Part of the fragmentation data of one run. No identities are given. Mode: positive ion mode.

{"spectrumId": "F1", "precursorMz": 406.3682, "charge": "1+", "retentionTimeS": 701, "peakList": [[81.0701,5],[91.0541,7],[93.0700,100],[98.0966,7],[105.0700,6],[107.0853,5],[109.1013,5],[110.0965,16],[133.1012,84],[142.1229,10],[150.1280,14],[151.1119,62],[168.1384,32],[256.2635,76]]}

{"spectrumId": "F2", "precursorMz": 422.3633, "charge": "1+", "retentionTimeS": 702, "peakList": [[81.0701,19],[83.0858,12],[98.0965,12],[111.0803,6],[123.1170,6],[126.0914,47],[140.1069,10],[140.1435,10],[158.1178,80],[158.1542,100]]}

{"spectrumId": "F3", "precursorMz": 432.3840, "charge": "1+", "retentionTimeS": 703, "peakList": [[81.0701,9],[91.0543,7],[93.0700,100],[98.0965,14],[105.0700,6],[107.0856,9],[109.1014,6],[110.0965,18],[133.1013,78],[150.1279,13],[151.1119,59],[168.1385,36],[282.2792,15],[432.3840,14]]}

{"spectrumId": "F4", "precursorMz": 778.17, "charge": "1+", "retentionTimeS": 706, "peakList": [[91.0574,92],[167.0556,38],[223.0638,35],[225.0431,42],[237.0790,19],[285.0090,30],[299.0615,100],[344.9766,49],[355.0703,54],[359.0287,24],[371.0639,22],[415.0370,58],[418.9955,94],[489.0553,56]]}

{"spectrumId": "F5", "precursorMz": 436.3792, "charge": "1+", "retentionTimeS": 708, "peakList": [[95.0856,20],[97.1012,10],[112.1121,3],[123.0805,4],[140.1071,50],[172.1333,100],[436.3856,10]]}

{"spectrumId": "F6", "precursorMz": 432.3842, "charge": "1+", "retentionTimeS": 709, "peakList": [[81.0702,7],[91.0542,7],[93.0700,100],[95.0856,6],[98.0965,6],[107.0857,8],[109.1013,8],[110.0966,21],[133.1013,84],[150.1280,15],[151.1119,60],[168.1385,55],[282.2792,19],[432.3850,34]]}

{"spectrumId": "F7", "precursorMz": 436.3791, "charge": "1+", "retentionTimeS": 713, "peakList": [[81.0701,6],[89.0598,12],[95.0856,22],[97.1013,10],[123.0804,4],[133.0858,6],[140.1070,45],[154.1592,3],[172.1333,100],[172.1696,45],[195.1226,5],[419.3747,4]]}

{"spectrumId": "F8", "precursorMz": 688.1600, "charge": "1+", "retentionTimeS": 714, "peakList": [[91.0574,91],[149.0457,15],[167.0556,50],[223.0639,23],[225.0433,31],[239.0952,27],[285.0095,33],[299.0620,100],[344.9767,42],[355.0702,98],[359.0285,53],[415.0370,50],[418.9958,48],[429.0898,19]]}

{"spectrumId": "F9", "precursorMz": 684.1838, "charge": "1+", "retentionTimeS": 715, "peakList": [[91.0574,28],[167.0559,9],[225.0434,8],[239.0952,10],[285.0098,15],[297.0458,91],[299.0619,11],[353.0728,100],[355.0698,11],[359.0288,38],[371.0648,69],[427.0915,93],[429.0901,13],[501.1084,14]]}

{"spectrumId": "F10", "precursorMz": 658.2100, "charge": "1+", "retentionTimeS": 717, "peakList": [[91.0575,7],[223.0641,6],[225.0433,4],[227.2010,17],[237.0795,100],[253.0750,7],[285.0087,7],[299.0606,7],[355.0699,14],[359.0282,4]]}

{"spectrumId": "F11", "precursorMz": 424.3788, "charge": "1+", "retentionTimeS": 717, "peakList": [[95.0856,3],[109.1012,12],[137.0962,4],[154.1227,69],[186.1489,100]]}

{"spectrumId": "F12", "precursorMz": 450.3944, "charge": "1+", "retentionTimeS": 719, "peakList": [[109.1013,11],[137.0961,4],[154.1227,67],[186.1489,100]]}

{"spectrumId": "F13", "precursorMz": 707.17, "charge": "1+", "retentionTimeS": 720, "peakList": [[91.0574,39],[167.0557,6],[225.0428,11],[227.0401,9],[285.0098,12],[287.0067,10],[301.0579,11],[302.0594,12],[357.0678,14],[358.0699,17],[360.0272,11],[361.0259,12],[362.0265,13],[707.1695,100]]}

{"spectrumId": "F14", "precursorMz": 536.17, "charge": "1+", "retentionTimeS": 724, "peakList": [[91.0574,12],[149.0449,14],[167.0555,32],[223.0639,4],[225.0431,5],[239.0950,8],[281.0506,10],[283.0302,7],[299.0614,100],[344.9767,18],[359.0287,9],[415.0369,12]]}

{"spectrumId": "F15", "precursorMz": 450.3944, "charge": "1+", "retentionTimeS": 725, "peakList": [[95.0858,3],[109.1013,11],[137.0964,4],[154.1228,64],[186.1490,100]]}

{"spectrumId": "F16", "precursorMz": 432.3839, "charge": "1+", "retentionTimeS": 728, "peakList": [[81.0701,4],[91.0543,19],[93.0700,36],[95.0856,5],[107.0857,3],[110.0966,4],[117.0699,3],[119.0856,78],[125.0963,3],[136.1122,100],[138.1277,4],[151.1119,38],[168.1385,47],[400.3573,9]]}

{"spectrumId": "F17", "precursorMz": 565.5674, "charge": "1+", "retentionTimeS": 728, "peakList": [[281.2951,28],[282.2791,100],[299.3056,21],[309.3264,30],[310.3104,99],[327.3370,21],[565.5667,14]]}

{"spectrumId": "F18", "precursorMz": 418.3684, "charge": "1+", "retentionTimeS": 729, "peakList": [[81.0701,4],[83.0856,3],[91.0543,14],[93.0700,43],[95.0856,17],[109.1012,11],[110.0966,5],[111.0806,7],[119.0856,31],[136.1122,26],[137.0962,17],[154.1228,100],[282.2793,7]]}

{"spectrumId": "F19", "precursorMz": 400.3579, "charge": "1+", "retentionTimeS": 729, "peakList": [[91.0543,13],[93.0700,10],[119.0856,100],[136.1122,35]]}

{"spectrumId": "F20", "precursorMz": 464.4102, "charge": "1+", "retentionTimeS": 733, "peakList": [[81.0701,3],[119.0856,3],[136.1121,4],[168.1385,81],[200.1647,100],[432.3842,8]]}

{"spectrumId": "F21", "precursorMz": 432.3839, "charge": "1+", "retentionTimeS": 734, "peakList": [[81.0701,4],[91.0543,18],[93.0700,35],[95.0855,4],[109.0649,3],[110.0965,4],[119.0857,83],[136.1122,100],[138.1280,5],[151.1119,34],[168.1385,45],[400.3578,8]]}

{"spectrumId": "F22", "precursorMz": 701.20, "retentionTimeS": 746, "peakList": [[91.0574,30],[167.0556,15],[225.0430,9],[237.0795,100],[238.0801,44],[239.0951,9],[285.0095,8],[299.0614,9],[355.0702,11],[356.0702,12],[359.0291,28],[360.0294,29],[429.0882,11],[430.0896,25]]}

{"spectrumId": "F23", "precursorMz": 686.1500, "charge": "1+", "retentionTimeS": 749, "peakList": [[91.0574,96],[167.0557,48],[225.0430,24],[239.0959,34],[285.0099,23],[299.0616,100],[344.9770,40],[355.0700,37],[356.0712,18],[359.0292,43],[360.0291,45],[415.0372,53],[445.0850,40],[446.0848,72]]}

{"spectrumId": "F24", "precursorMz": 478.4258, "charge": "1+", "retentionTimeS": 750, "peakList": [[81.0700,4],[182.1541,82],[214.1803,100],[446.3993,8]]}

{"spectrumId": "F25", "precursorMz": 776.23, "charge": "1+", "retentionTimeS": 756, "peakList": [[91.0574,90],[149.0449,14],[167.0555,36],[223.0638,34],[225.0430,36],[268.9782,14],[281.0507,11],[285.0094,79],[299.0614,100],[355.0701,99],[359.0286,65],[371.1014,25],[373.0807,10],[429.0888,23]]}

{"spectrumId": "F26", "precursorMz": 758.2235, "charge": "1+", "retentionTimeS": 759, "peakList": [[91.0574,42],[149.0450,16],[167.0556,41],[221.0848,7],[225.0434,21],[239.0953,25],[281.0515,11],[285.0095,11],[299.0615,100],[344.9759,17],[355.0698,13],[359.0289,41],[415.0368,14],[429.0898,10]]}

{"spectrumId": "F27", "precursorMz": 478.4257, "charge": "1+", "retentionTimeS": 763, "peakList": [[95.0858,4],[109.1014,11],[119.0857,3],[137.0962,4],[154.1228,62],[186.1491,100]]}

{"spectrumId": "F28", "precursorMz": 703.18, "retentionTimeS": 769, "peakList": [[90.9768,30],[91.0575,100],[149.0452,36],[158.9642,39],[167.0557,81],[226.9517,84],[239.0960,44],[299.0622,50],[300.0622,41],[344.9764,27],[356.0710,27],[415.0383,25],[416.0383,39],[461.9505,27]]}

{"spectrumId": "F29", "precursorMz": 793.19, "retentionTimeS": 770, "peakList": [[91.0575,100],[167.0555,39],[237.0792,62],[285.0096,44],[299.0616,63],[300.0625,48],[355.0695,44],[356.0715,48],[359.0290,60],[360.0302,56],[371.0655,48],[372.0647,36],[445.0839,57],[446.0850,76]]}

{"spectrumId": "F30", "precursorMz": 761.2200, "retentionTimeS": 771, "peakList": [[91.0575,100],[167.0557,29],[223.0641,29],[225.0434,41],[285.0097,67],[286.0100,38],[299.0618,88],[300.0623,63],[301.0594,24],[355.0706,88],[356.0713,80],[359.0288,20],[371.1017,19],[372.1031,23]]}

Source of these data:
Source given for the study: environmental samples
Acquired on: Q Exactive
Run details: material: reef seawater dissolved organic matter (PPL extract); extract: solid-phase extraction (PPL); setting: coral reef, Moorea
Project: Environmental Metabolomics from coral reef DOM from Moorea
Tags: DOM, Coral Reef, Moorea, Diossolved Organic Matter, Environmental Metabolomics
